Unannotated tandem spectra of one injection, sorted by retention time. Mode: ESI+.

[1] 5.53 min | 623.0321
m/z	RA
125.962	5
289.930	8
290.914	4
329.948	5
331.943	13
351.951	9
353.944	5
373.957	6
393.963	22
395.960	5
413.970	13
415.965	12
455.983	18
457.976	5
475.988	21
477.985	39
478.983	5
540.003	100
541.007	10
558.015	27
559.018	4
623.031	99

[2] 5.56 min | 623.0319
m/z	RA
269.922	5
287.934	5
289.929	7
291.926	5
311.934	4
329.946	4
331.943	13
351.950	9
353.946	5
393.964	26
395.960	4
413.970	17
415.966	15
455.982	21
457.980	6
475.989	24
477.985	40
478.983	5
540.004	100
541.007	13
558.015	32
623.031	98

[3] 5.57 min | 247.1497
m/z	RA
98.026	8
107.029	12
120.050	9
124.058	100
148.060	23
154.045	5
165.087	7

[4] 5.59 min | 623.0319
m/z	RA
269.922	6
287.934	6
289.928	7
290.915	5
291.926	6
329.946	5
331.943	15
351.951	10
353.946	6
373.956	5
393.963	26
413.971	16
415.966	15
455.982	21
457.979	7
475.989	22
477.986	41
540.004	100
541.006	13
558.014	31
559.018	5
623.032	93

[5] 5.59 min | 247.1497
m/z	RA
70.027	5
98.025	10
120.050	32
124.058	100
148.059	13
154.048	9
172.089	9

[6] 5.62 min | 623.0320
m/z	RA
125.962	5
269.923	7
287.933	6
289.931	10
291.925	5
331.943	15
333.937	5
351.950	10
353.946	6
373.957	5
393.963	26
413.969	16
415.967	16
455.982	24
457.978	7
475.989	24
477.984	44
540.003	100
541.006	13
558.015	37
559.018	5
623.032	99

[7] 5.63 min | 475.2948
m/z	RA
104.958	5
147.090	5
213.037	5
251.030	100
252.034	12
269.038	5
307.097	99
308.101	27
363.164	79
364.165	17
365.158	6
419.226	8

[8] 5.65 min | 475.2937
m/z	RA
104.959	4
251.030	100
252.036	14
307.097	80
308.099	22
363.161	62
364.168	21
419.229	5

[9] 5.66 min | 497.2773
m/z	RA
128.930	4
186.973	4
441.211	37
442.215	14
497.274	100

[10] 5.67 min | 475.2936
m/z	RA
251.030	100
252.035	13
269.043	4
307.096	77
308.102	13
363.163	56
364.164	16
419.232	3

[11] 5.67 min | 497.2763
m/z	RA
104.959	3
441.211	31
442.212	14
497.275	100

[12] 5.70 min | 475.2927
m/z	RA
251.030	100
252.034	12
269.049	3
307.097	87
308.101	14
363.163	64
364.165	13
365.169	4
419.223	5

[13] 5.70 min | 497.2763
m/z	RA
104.962	3
128.925	5
186.969	3
441.211	33
442.212	7
497.274	100

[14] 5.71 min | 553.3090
m/z	RA
104.958	3
251.029	33
307.097	74
308.101	14
363.163	100
364.166	17
365.184	4
419.226	28
420.227	5
475.296	3
485.108	5
550.629	4

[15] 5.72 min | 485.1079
m/z	RA
90.944	4
104.960	9
172.954	5
186.975	7
256.249	6
485.106	100

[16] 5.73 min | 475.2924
m/z	RA
225.027	3
251.030	100
252.034	17
307.098	69
308.099	15
309.103	3
363.163	65
364.169	12
419.224	5

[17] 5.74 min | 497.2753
m/z	RA
385.154	4
441.210	29
442.220	7
497.275	100

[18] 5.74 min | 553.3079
m/z	RA
251.030	21
307.096	52
308.101	13
363.163	100
364.165	20
365.170	3
381.169	3
419.225	16
420.236	5
475.292	4
485.108	17
486.110	10
487.107	4
550.623	5
551.356	3

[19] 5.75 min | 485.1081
m/z	RA
104.959	2
224.044	2
225.042	3
226.026	2
227.025	1
256.245	3
299.045	1
301.043	5
485.108	100

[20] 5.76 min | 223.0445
m/z	RA
169.011	18
178.940	8
180.957	10
190.978	54
191.976	10
196.957	10
207.013	33
208.992	100
209.995	12
210.990	11
214.961	16

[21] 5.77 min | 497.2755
m/z	RA
385.146	6
441.209	30
442.212	13
497.275	100

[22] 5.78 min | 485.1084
m/z	RA
104.961	2
172.958	1
182.934	1
223.048	1
224.043	1
225.029	3
226.022	2
227.022	2
300.045	1
301.049	3
302.049	1
357.058	1
485.108	100

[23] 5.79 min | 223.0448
m/z	RA
91.021	7
160.976	14
169.010	9
171.992	8
190.979	63
191.982	13
207.012	59
208.990	100
209.992	11
210.986	8

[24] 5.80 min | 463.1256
m/z	RA
73.008	5
149.019	6
167.031	10
207.012	17
208.012	4
223.044	59
224.045	10
225.024	97
226.025	18
227.018	10
266.984	5
281.036	25
282.037	7
283.018	8
284.996	14
297.070	3
299.048	100
300.049	29
301.046	16
302.045	3
355.061	7
356.061	4

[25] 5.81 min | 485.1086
m/z	RA
104.959	4
128.924	4
186.972	7
225.023	5
227.025	3
256.248	4
299.048	5
301.045	6
485.108	100

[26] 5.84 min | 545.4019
m/z	RA
528.479	3
545.399	100

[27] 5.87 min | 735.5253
m/z	RA
184.053	3
188.943	5
228.961	5
519.258	6
735.525	100

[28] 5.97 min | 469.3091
m/z	RA
90.940	2
104.959	3
469.308	100

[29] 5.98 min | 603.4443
m/z	RA
519.254	7
520.257	4
603.445	100

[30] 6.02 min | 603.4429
m/z	RA
188.945	3
214.948	3
519.255	11
520.257	5
601.423	3
603.445	100

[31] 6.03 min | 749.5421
m/z	RA
214.948	6
228.963	3
519.260	3
749.542	100

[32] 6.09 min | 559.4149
m/z	RA
188.947	4
214.948	6
311.290	5
559.417	100

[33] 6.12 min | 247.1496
m/z	RA
83.024	5
107.027	15
108.035	4
120.050	8
124.057	100
125.059	5
148.060	29
149.062	5
154.048	7
165.089	14

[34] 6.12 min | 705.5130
m/z	RA
228.968	4
280.986	3
559.126	5
561.135	3
705.512	100

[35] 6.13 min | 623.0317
m/z	RA
269.922	5
287.934	4
289.930	7
290.913	4
291.925	4
331.943	11
351.950	9
353.945	5
371.958	4
373.956	5
393.963	21
413.971	13
415.966	14
455.982	21
457.979	6
475.989	21
477.985	36
540.004	91
541.006	11
558.016	26
559.018	4
623.031	100

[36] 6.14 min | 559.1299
m/z	RA
128.923	1
184.867	1
214.950	1
223.044	1
224.045	1
225.041	1
227.022	1
281.036	1
284.996	1
286.992	1
300.052	1
301.049	1
302.045	1
357.060	1
358.053	1
519.268	1
557.413	1
559.129	100

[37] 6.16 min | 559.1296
m/z	RA
223.045	1
224.046	1
225.027	1
226.025	1
227.020	1
284.995	1
286.997	1
299.049	1
300.049	1
301.047	2
355.062	1
356.060	1
357.058	2
358.058	1
559.129	100

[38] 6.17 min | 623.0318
m/z	RA
287.934	4
289.930	7
291.927	4
329.947	5
331.943	11
333.939	4
351.951	7
373.957	5
393.963	22
413.971	14
415.967	14
455.981	18
457.978	6
475.989	22
477.984	34
478.983	4
540.004	92
541.007	10
558.015	26
559.128	20
560.129	5
623.032	100

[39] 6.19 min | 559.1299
m/z	RA
73.009	1
223.045	2
224.043	1
225.028	2
227.022	1
268.983	1
283.034	1
284.995	1
285.994	1
286.993	2
299.050	2
300.049	1
301.045	2
355.059	1
356.063	1
357.058	3
358.058	1
559.129	100

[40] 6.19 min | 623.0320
m/z	RA
289.931	7
290.914	4
291.926	5
329.948	4
331.944	10
351.951	9
353.945	4
393.963	22
413.970	13
415.966	13
455.983	18
457.979	8
475.989	20
477.985	33
478.982	4
540.003	97
541.005	11
558.014	28
559.019	4
559.130	17
560.133	5
623.032	100

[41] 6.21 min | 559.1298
m/z	RA
73.009	1
167.033	1
223.044	2
224.043	1
225.025	2
226.024	1
227.021	2
283.038	1
284.999	1
285.995	1
286.991	1
299.050	1
300.049	1
301.045	2
301.199	1
302.046	1
355.060	1
356.060	1
357.059	2
358.061	1
373.091	1
559.129	100

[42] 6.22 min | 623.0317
m/z	RA
125.963	4
269.923	4
287.934	4
289.931	6
290.912	4
291.924	4
331.943	11
333.938	4
351.949	8
353.946	5
393.963	22
413.969	13
415.966	11
455.982	17
457.980	6
475.989	18
477.986	32
540.004	86
541.008	11
558.014	25
559.128	4
623.032	100

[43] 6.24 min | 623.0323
m/z	RA
289.930	7
290.914	4
291.924	4
329.948	5
331.943	13
333.938	5
351.950	11
353.948	5
373.953	5
393.962	23
395.957	5
413.969	13
415.965	14
455.982	23
457.977	7
475.990	22
477.986	40
478.982	4
540.004	91
541.007	12
558.015	34
623.032	100

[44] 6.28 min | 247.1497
m/z	RA
83.024	8
98.026	3
107.027	6
120.053	5
124.057	100
125.061	8
148.059	35
165.089	15
189.095	3

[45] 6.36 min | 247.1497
m/z	RA
124.057	100
125.059	11
148.060	22
149.062	5
154.050	6
165.088	8

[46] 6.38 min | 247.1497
m/z	RA
83.023	3
107.028	7
120.050	3
124.057	100
125.061	5
148.059	21
149.060	3
165.088	11

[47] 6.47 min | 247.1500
m/z	RA
65.993	3
83.023	6
107.028	6
124.057	100
125.059	11
148.060	17
165.090	14

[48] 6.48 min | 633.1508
m/z	RA
184.871	1
214.950	1
223.047	1
224.044	1
225.041	1
281.036	1
284.996	1
285.994	1
286.992	1
299.050	1
301.048	1
355.059	2
356.060	1
357.057	3
358.060	1
360.018	1
361.018	1
373.088	1
631.475	7
633.150	100

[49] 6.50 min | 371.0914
m/z	RA
73.008	19
74.011	6
91.023	15
149.018	19
167.031	20
184.867	15
225.026	7
266.982	43
267.986	6
268.966	25
269.964	7
270.957	6
281.038	8
283.017	18
284.995	100
285.994	26
286.987	8
299.046	31
300.053	14
301.051	7
303.006	11
368.417	19

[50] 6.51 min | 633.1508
m/z	RA
223.045	2
224.046	1
225.027	1
284.996	1
285.998	1
286.995	1
299.048	1
300.048	1
301.047	1
355.060	1
356.058	2
357.057	3
358.060	1
361.017	1
631.474	1
633.150	100

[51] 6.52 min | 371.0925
m/z	RA
73.008	23
91.022	15
149.018	10
151.001	8
167.031	13
169.011	6
184.866	5
225.024	8
266.983	37
267.983	12
268.961	35
269.963	10
281.035	7
283.015	13
284.995	100
285.994	18
286.994	16
299.047	39
301.045	6
303.006	12
368.415	10
369.419	6

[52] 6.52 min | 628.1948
m/z	RA
73.009	7
167.031	7
223.044	52
224.045	10
225.025	29
266.984	9
281.038	9
284.995	41
285.995	11
286.993	6
299.049	49
300.049	12
301.046	6
355.060	100
356.061	34
357.059	19
359.019	28
360.020	9
371.092	18
372.092	7
373.078	6
429.082	9

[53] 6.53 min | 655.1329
m/z	RA
136.973	13
184.866	9
210.999	69
212.001	11
285.025	30
286.019	7
299.048	7
355.056	9
359.046	12
467.097	100
468.099	59
469.097	24
470.092	8
519.255	13
541.119	71
542.117	49
543.119	27
544.115	15
615.139	29
616.137	19
617.142	13
655.134	25

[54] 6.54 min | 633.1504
m/z	RA
167.032	1
223.044	2
224.045	1
225.039	1
226.026	1
227.024	1
284.995	1
285.996	1
286.993	1
299.049	1
300.050	1
301.046	2
355.059	2
356.062	2
357.059	3
358.059	1
359.019	1
360.019	1
361.019	1
373.090	1
633.150	100

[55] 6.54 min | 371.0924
m/z	RA
73.008	20
91.022	9
167.032	12
169.010	10
184.865	5
225.023	6
265.004	6
266.984	33
267.985	7
268.964	29
269.964	8
281.036	7
283.016	16
284.995	100
285.995	17
286.992	12
299.049	43
300.047	10
301.049	7
303.006	13
304.009	6
368.415	7

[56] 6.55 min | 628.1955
m/z	RA
73.008	9
149.018	6
167.031	9
223.045	56
224.046	12
225.024	29
266.984	12
281.038	12
284.996	48
285.996	11
286.993	7
299.049	54
300.050	14
301.046	9
355.059	100
356.060	35
357.057	21
359.019	31
360.020	10
371.093	17
372.092	7
429.083	7

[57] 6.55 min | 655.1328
m/z	RA
136.972	15
211.000	57
239.076	7
285.023	24
299.050	9
355.061	10
356.058	7
359.046	10
433.073	5
467.096	100
468.099	48
469.094	25
470.098	8
519.259	10
541.118	77
542.119	47
543.116	26
544.119	7
615.139	28
616.140	13
617.132	15
655.134	20

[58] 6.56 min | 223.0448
m/z	RA
73.009	6
91.023	5
150.997	5
169.011	14
170.992	4
189.003	4
190.979	77
191.978	8
192.971	3
196.953	10
207.012	58
208.014	16
208.992	100
209.992	17
210.989	9
214.968	5

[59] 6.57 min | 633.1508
m/z	RA
73.008	1
167.031	1
223.045	2
224.045	1
225.038	2
226.028	1
227.022	1
284.995	2
285.997	1
286.994	2
299.049	2
300.049	2
301.046	2
355.062	2
356.060	2
357.057	5
358.058	1
359.020	1
360.019	1
361.017	1
373.089	1
633.150	100

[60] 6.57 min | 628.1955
m/z	RA
73.008	9
167.031	9
223.044	56
224.045	12
225.025	28
266.983	9
281.037	11
284.995	42
285.996	9
286.994	6
299.048	50
300.049	14
301.047	8
355.060	100
356.061	37
357.058	21
359.019	27
360.020	9
361.017	6
371.092	16
372.092	6
429.082	7

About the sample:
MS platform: impact HD
Run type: blank
Study: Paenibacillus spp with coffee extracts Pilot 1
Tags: Paenibacillus, Coffee
